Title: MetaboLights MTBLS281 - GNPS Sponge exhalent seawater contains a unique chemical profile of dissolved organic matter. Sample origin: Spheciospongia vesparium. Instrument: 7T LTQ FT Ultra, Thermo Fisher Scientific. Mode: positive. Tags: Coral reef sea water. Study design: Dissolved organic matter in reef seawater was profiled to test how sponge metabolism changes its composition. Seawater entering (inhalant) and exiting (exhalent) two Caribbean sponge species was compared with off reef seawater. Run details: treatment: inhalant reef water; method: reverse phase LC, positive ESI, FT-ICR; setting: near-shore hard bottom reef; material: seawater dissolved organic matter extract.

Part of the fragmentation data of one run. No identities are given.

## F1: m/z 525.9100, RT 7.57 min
[446.2509,45]
[463.1723,84]
[478.3135,46]
[479.1968,52]
[480.1878,103]
[481.2327,140]
[482.2054,156]
[483.4369,41]
[488.9588,126]
[490.1980,236]
[491.0781,70]
[494.1651,49]
[495.2237,52]
[507.0416,866]
[508.1015,1000]
[508.9749,213]

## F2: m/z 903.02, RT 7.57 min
[369.0687,88]
[381.8114,70]
[415.2191,68]
[459.8177,78]
[524.2147,89]
[562.9919,146]
[623.9672,196]
[671.0739,108]
[684.2144,141]
[685.8828,77]
[698.4353,141]
[700.8452,71]
[703.8481,134]
[722.3065,82]
[738.6212,121]
[769.8844,165]
[774.7550,137]
[787.5129,72]
[805.4132,140]
[816.2029,115]
[817.2018,112]
[823.1480,86]
[831.4196,80]
[837.4515,82]
[840.2283,102]
[841.1477,244]
[848.5306,157]
[851.4932,120]
[858.2001,381]
[858.8187,205]
[859.3394,391]
[861.1060,156]
[866.1336,329]
[867.0174,251]
[884.2197,1000]
[885.0848,600]

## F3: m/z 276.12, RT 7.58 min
[186.1692,43]
[190.0209,45]
[204.1430,40]
[212.0655,45]
[214.1151,50]
[216.0167,100]
[216.9028,41]
[230.1995,219]
[231.0625,76]
[232.1480,140]
[240.0643,84]
[244.1431,70]
[246.0965,44]
[248.0771,107]
[257.1269,156]
[258.0376,1000]
[259.0659,143]

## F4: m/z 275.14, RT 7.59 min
[144.0787,76]
[147.0809,46]
[211.9984,46]
[215.0598,43]
[218.1204,64]
[218.9051,50]
[229.1446,91]
[230.0932,122]
[231.1433,140]
[239.0753,82]
[243.1258,80]
[245.0889,78]
[247.0355,57]
[256.1146,46]
[257.0772,1000]
[258.1098,103]

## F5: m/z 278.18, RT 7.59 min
[164.0944,57]
[191.0782,76]
[208.0775,64]
[216.0799,95]
[218.0818,103]
[219.0706,138]
[220.0517,50]
[232.0857,167]
[234.1824,138]
[236.0857,47]
[242.0334,67]
[246.0702,41]
[248.1596,93]
[250.1113,53]
[260.0597,1000]
[261.1399,105]

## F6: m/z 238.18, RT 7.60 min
[150.0349,67]
[178.0245,127]
[180.1147,61]
[192.0285,116]
[194.0316,59]
[196.0101,70]
[209.9781,63]
[220.0967,1000]
[221.0803,78]

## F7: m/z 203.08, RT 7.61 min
[157.0189,1000]
[161.0786,43]
[175.0370,301]
[184.9173,854]
[186.1088,48]

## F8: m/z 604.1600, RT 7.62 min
[454.1337,100]
[524.2586,60]
[541.3900,49]
[542.2328,72]
[550.9586,46]
[557.9398,41]
[559.2307,105]
[560.1590,187]
[567.3899,63]
[568.1716,157]
[569.0024,119]
[585.2205,369]
[586.1076,1000]
[587.2396,240]
[595.0717,74]

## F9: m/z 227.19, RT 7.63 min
[137.9711,53]
[167.1199,164]
[167.9759,81]
[181.0230,142]
[182.1790,42]
[182.9836,86]
[183.8911,55]
[191.1261,98]
[195.0583,83]
[199.0516,103]
[199.9818,42]
[209.0305,1000]
[210.0675,160]

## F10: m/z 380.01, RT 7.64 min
[275.0453,47]
[276.1065,58]
[289.9864,78]
[318.0496,134]
[334.0450,140]
[335.2012,40]
[336.0806,80]
[344.1498,47]
[361.1411,145]
[362.0353,1000]

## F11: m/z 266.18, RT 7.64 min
[178.1361,1000]
[206.1109,73]
[220.1084,138]
[222.1710,46]
[230.0904,56]
[234.1031,46]
[248.0788,642]
[248.9765,53]

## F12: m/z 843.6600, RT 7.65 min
[340.1063,57]
[389.3876,56]
[431.3956,88]
[486.4030,89]
[536.8932,48]
[573.8481,57]
[594.9481,42]
[605.0997,40]
[630.0350,56]
[667.0358,61]
[683.1254,76]
[726.9996,41]
[769.0835,45]
[786.8204,42]
[799.1165,228]
[800.1555,43]
[806.9231,46]
[807.4833,44]
[821.6221,83]
[825.1259,1000]
[825.8550,66]
[826.3671,229]

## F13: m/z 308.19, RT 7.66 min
[234.2352,51]
[244.1884,53]
[246.1250,78]
[248.0517,170]
[250.1549,45]
[262.0578,166]
[263.1373,55]
[264.1369,377]
[272.1558,109]
[273.0272,51]
[276.1469,66]
[277.1165,44]
[280.1918,55]
[289.1241,178]
[290.1409,1000]
[291.1100,212]
[299.2914,41]

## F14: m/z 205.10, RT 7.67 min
[144.0910,54]
[145.0006,68]
[149.0585,97]
[158.9514,712]
[160.9201,109]
[162.1334,45]
[163.0395,193]
[169.1474,42]
[173.1079,66]
[175.1116,53]
[176.0859,53]
[177.1219,223]
[187.1073,1000]
[187.9838,140]

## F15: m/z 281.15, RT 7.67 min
[147.0292,123]
[165.0797,265]
[183.0700,68]
[207.1867,46]
[217.0812,48]
[219.1065,65]
[221.1057,66]
[222.1148,56]
[235.0126,176]
[236.2249,47]
[237.1435,213]
[245.1595,70]
[249.1057,82]
[253.0976,72]
[262.1342,160]
[263.1210,1000]
[264.1641,119]
[281.1516,212]

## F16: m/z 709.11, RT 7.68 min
[308.9767,48]
[477.2068,42]
[479.4168,83]
[503.8342,40]
[523.2269,54]
[540.0690,41]
[566.3945,41]
[569.1691,72]
[605.2553,71]
[621.2612,44]
[633.1496,67]
[643.3234,47]
[646.0568,45]
[646.9609,134]
[648.2473,51]
[649.3326,161]
[654.2067,57]
[655.0061,83]
[656.2864,49]
[664.4330,178]
[665.3928,267]
[666.3562,54]
[672.3220,119]
[673.1447,255]
[674.1475,44]
[678.4014,103]
[682.1914,72]
[690.2762,757]
[691.0818,1000]
[692.1419,173]
[696.4545,55]
[699.6310,59]
[700.2886,69]

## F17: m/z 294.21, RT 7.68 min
[232.2193,58]
[234.1502,74]
[236.1845,157]
[248.1723,109]
[249.0671,41]
[250.2502,111]
[258.1564,81]
[262.0944,48]
[266.1773,53]
[276.0934,1000]
[277.0918,92]

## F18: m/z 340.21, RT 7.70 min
[240.0545,47]
[264.0677,549]
[278.1736,72]
[280.2254,92]
[282.1600,663]
[294.1317,147]
[295.0904,47]
[296.1483,146]
[304.1501,204]
[307.9129,42]
[310.1885,46]
[312.1305,43]
[322.0966,1000]
[323.1410,192]
[330.8137,61]

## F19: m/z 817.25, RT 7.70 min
[579.2645,72]
[725.7695,51]
[727.4059,49]
[742.1653,44]
[745.1942,62]
[755.0233,75]
[759.4370,46]
[772.3561,56]
[773.2094,156]
[780.4188,47]
[781.1315,163]
[784.0717,66]
[787.0500,56]
[798.2124,66]
[799.1014,1000]
[800.1283,71]
[804.6736,99]
[807.6547,68]

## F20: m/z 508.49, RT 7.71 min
[446.1749,104]
[447.1392,54]
[448.0415,64]
[455.0039,47]
[462.0447,118]
[463.2490,46]
[464.2055,177]
[465.1922,106]
[472.0582,83]
[473.0316,184]
[476.2309,52]
[490.0940,1000]
[491.0853,497]

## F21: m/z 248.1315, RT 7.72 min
[150.0325,51]
[155.1097,49]
[166.9690,203]
[179.0627,58]
[184.0214,268]
[187.9789,46]
[189.1060,49]
[195.9682,42]
[198.0788,591]
[201.9922,1000]
[203.2059,41]
[203.9719,101]
[206.0155,56]
[212.1474,51]
[213.0578,55]
[220.1209,81]
[229.1146,131]
[230.1284,878]
[231.0015,189]

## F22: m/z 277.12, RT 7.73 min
[187.9681,518]
[189.2367,40]
[217.1125,52]
[218.1498,53]
[230.9627,229]
[232.0958,52]
[233.0564,98]
[235.0885,90]
[247.0852,169]
[249.2007,75]
[258.1592,140]
[259.1320,1000]
[260.1357,146]

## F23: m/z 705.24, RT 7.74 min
[598.9345,43]
[615.3860,72]
[625.2175,54]
[641.3235,45]
[643.2836,98]
[651.2117,54]
[660.0898,90]
[661.1674,106]
[669.0408,127]
[672.7986,67]
[676.0740,52]
[682.6414,43]
[686.3425,107]
[687.2164,1000]
[688.2161,209]
[696.3218,56]

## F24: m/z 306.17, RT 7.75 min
[215.1595,41]
[220.1229,57]
[232.0904,112]
[242.1235,47]
[243.0590,42]
[244.0369,64]
[246.0194,79]
[260.2350,201]
[261.1847,58]
[262.0765,137]
[270.1625,66]
[276.0624,55]
[278.0959,42]
[287.1169,181]
[288.1210,1000]
[289.0534,191]

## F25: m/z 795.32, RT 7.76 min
[322.2386,46]
[385.9906,75]
[451.3311,44]
[535.2587,86]
[591.7397,60]
[633.4620,64]
[639.9951,66]
[688.2122,53]
[697.9732,45]
[699.4036,59]
[713.1807,85]
[718.1928,46]
[721.4445,41]
[733.0877,203]
[751.2064,111]
[755.4478,68]
[756.5736,43]
[757.4823,41]
[759.2236,90]
[763.5764,44]
[775.0161,43]
[776.4241,111]
[777.2341,1000]
[778.1785,113]
[780.8804,108]
[785.8125,103]

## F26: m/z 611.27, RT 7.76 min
[496.1878,43]
[549.2305,62]
[567.2322,189]
[575.1755,231]
[576.1734,78]
[580.5484,88]
[592.0900,70]
[593.0547,1000]
[594.1487,473]

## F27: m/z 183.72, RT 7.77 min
[123.0203,104]
[123.9312,52]
[136.9974,78]
[137.9769,55]
[140.0034,52]
[140.9267,58]
[141.8824,250]
[155.0028,60]
[155.9759,64]
[165.0224,1000]
[166.0144,430]
[167.0023,53]

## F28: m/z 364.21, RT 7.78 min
[301.1237,45]
[302.1076,86]
[304.0728,59]
[318.2001,307]
[319.2063,117]
[320.1665,197]
[328.2116,91]
[329.1203,43]
[332.2021,149]
[336.2398,48]
[344.9954,77]
[346.1451,1000]
[347.0669,317]
[355.3033,42]

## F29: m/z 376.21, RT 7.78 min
[286.1533,43]
[312.0634,43]
[314.1934,311]
[315.2060,98]
[330.1035,135]
[331.1405,47]
[332.1649,103]
[340.1221,77]
[341.0815,59]
[348.1844,46]
[357.1983,78]
[358.1235,1000]
[359.1415,316]

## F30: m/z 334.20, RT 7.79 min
[205.1129,152]
[246.2492,42]
[248.1622,44]
[262.1205,40]
[270.1343,43]
[272.1200,88]
[274.1927,119]
[275.0747,44]
[276.2583,44]
[288.1736,156]
[290.1888,212]
[298.2138,127]
[299.0771,44]
[301.9477,42]
[304.0958,41]
[306.2970,61]
[316.1139,1000]
[317.0910,261]
